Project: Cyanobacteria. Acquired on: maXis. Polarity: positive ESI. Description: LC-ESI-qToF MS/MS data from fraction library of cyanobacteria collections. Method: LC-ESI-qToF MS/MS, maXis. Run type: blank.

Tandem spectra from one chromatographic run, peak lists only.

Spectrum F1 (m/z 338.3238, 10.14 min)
#m/z	相対強度
100.0813	29
111.0919	32
111.1183	29
121.1037	28
123.1205	25
136.1154	23
137.1343	25
149.1377	48
156.1373	23
167.1749	25
177.1702	23
183.9140	28
184.1714	30
191.1798	25
209.1880	22
226.2191	22
240.2445	24
248.1465	24
251.2346	25
267.2742	24
303.3073	51
321.3167	100

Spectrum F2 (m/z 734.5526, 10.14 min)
#m/z	相対強度
132.8497	31
158.9767	32
162.1151	32
226.9512	99
236.0612	37
236.1546	58
292.9653	28
341.2638	28
388.8575	28
393.2851	26
428.3345	41
430.9128	39
437.1527	28
446.3464	39
474.3792	100
475.3789	28
478.3816	37
493.3357	27
496.3672	39
503.3004	28
550.2592	28
566.8931	33

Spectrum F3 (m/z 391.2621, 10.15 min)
#m/z	相対強度
109.1065	60
149.0251	100
150.0252	79
167.1529	46
213.9936	40
226.9517	29
233.1896	42
252.8753	33
256.1160	46
261.9230	50
280.1573	88
329.2897	51
331.2174	39
371.3363	42
385.0561	54
389.2170	44
389.2575	51
389.4032	54

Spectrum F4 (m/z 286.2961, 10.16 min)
#m/z	相対強度
146.1188	6
151.0432	4
182.9973	6
184.8921	5
220.8748	6
246.1625	5
256.2654	5
282.8448	5
284.2949	100

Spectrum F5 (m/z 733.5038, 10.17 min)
#m/z	相対強度
120.9877	25
158.9662	41
163.1108	22
200.9461	22
236.1479	54
254.9767	24
320.8719	21
352.1503	29
362.9769	24
430.9100	21
456.3657	25
457.3917	25
463.0487	22
474.3782	100
475.3815	35
478.3519	46
481.5594	22
494.3477	23
496.3632	38
522.5814	22
692.7343	22
698.9974	23

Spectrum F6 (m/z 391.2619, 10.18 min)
#m/z	相対強度
109.1015	79
130.0473	62
149.0208	58
167.0431	76
174.1258	51
179.9833	77
191.0086	100
226.9433	96
252.8841	66
254.8809	52
320.8635	51
346.7959	58
365.4297	84
389.2200	44

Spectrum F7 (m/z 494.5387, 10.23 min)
#m/z	相対強度
156.1391	24
166.0909	30
226.9542	66
233.1108	28
242.2909	32
254.2882	25
264.8721	36
273.8081	36
280.8842	30
288.9222	27
294.9387	26
356.8983	26
356.9590	26
362.9378	33
385.1814	26
453.7927	32
469.7978	25
471.8015	25
490.3480	27
491.4774	26
492.2998	27
492.5513	100

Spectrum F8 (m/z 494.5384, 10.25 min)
#m/z	相対強度
174.9491	16
226.9503	100
263.2997	16
270.3148	17
280.2968	17
285.0044	15
285.8248	20
288.9242	26
311.8239	15
373.7097	14
381.7977	16
398.0865	14
413.2830	16
414.2735	17
421.2338	16
445.7911	26
453.7890	24
456.9921	15
471.7792	19
487.7678	19
492.5504	90
492.8002	17

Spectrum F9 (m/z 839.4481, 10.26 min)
#m/z	相対強度
158.9624	18
159.9667	15
226.9526	100
231.0002	23
265.9577	11
302.2067	13
313.2771	11
362.9314	20
376.2107	14
414.2740	11
430.9111	29
456.8470	11
499.1960	11
514.8938	14
566.8826	26
583.2519	35
584.2481	26
585.2455	12
587.4628	11
634.8855	15
702.8609	22
837.5523	12

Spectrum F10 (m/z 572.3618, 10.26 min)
#m/z	相対強度
118.1240	31
162.0577	36
235.1322	36
243.1244	31
247.7982	39
248.1260	100
250.1125	31
273.1459	36
288.1221	46
289.1215	33
301.2146	31
348.1352	36
348.2546	47
400.2440	89
413.3266	31
432.3468	32
482.7787	31
512.3734	54
565.3555	40
569.3087	70
569.3793	37
570.3177	77

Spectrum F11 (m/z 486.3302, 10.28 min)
#m/z	相対強度
158.0774	74
201.1132	61
216.9210	58
226.9525	53
274.9588	55
336.9251	46
352.9187	47
393.2541	53
415.2682	51
420.9042	49
433.8267	57
441.1446	59
447.0792	54
452.8077	51
453.8035	58
472.9004	46
481.2639	55
483.2643	100
483.3085	50
483.4931	47
483.5350	63
484.4695	54

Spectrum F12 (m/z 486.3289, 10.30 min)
#m/z	相対強度
158.9619	100
172.1205	81
226.9530	69
242.2787	45
265.0603	43
282.8926	83
285.9031	58
307.1579	54
315.1231	48
350.8828	43
352.9249	56
353.3288	42
364.3596	49
374.0880	42
375.2308	70
376.2467	47
384.8264	48
415.2793	45
419.0894	46
447.4455	43
449.0864	65
484.2813	49
